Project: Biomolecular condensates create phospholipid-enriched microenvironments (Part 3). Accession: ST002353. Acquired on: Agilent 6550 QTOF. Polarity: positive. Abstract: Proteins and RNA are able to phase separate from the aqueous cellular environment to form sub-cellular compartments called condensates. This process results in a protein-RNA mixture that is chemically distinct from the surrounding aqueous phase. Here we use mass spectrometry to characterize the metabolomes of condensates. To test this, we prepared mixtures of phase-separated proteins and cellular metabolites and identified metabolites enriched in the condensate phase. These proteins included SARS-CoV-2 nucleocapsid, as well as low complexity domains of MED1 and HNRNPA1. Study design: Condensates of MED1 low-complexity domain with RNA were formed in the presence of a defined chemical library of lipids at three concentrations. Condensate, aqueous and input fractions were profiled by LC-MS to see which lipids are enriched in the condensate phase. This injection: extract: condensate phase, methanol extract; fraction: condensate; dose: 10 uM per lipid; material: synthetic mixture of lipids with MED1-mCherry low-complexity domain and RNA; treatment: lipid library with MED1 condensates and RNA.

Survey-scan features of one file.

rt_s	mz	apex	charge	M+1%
1609	310.204	2.4e5	-	-
1610	221.119	8.0e5	1	15
1610	203.108	2.2e5	-	-
1610	279.161	7.9e4	-	-
1610	169.087	7.8e4	1	12
1612	312.191	1.8e5	-	-
1613	238.117	7.7e4	-	-
1617	161.097	2.5e5	-	-
1621	326.206	2.1e5	1	16
1622	225.151	1.3e6	-	-
1622	311.188	9.1e5	-	-
1622	223.207	3.8e5	-	-
1622	251.239	3.7e5	1	19
1622	309.207	1.9e5	-	-
1622	302.198	1.1e5	-	-
1636	149.024	8.5e4	-	-
1636	239.164	7.3e4	-	-
1654	235.095	1.5e5	-	-
1658	315.082	2.9e5	-	-
1658	294.180	2.7e5	-	-
1659	237.114	5.1e5	-	-
1663	294.103	2.7e5	-	-
1671	223.200	3.6e5	-	-
1671	294.173	2.5e5	-	-
1671	161.090	2.3e5	-	-
1671	237.215	2.2e5	-	-
1671	330.093	1.1e5	1	22
1671	197.148	8.3e4	-	-
1671	238.110	7.4e4	-	-
1672	315.075	2.8e5	-	-
1672	235.087	1.5e5	-	-
1672	209.184	1.3e5	-	-
1672	209.111	1.1e5	-	-
1672	149.017	8.2e4	-	-
1672	169.080	7.5e4	-	-
1724	310.230	1.0e5	-	-
1726	294.096	3.1e5	-	-
1726	161.091	2.2e5	-	-
1726	219.132	1.3e5	-	-
1726	209.184	1.2e5	-	-
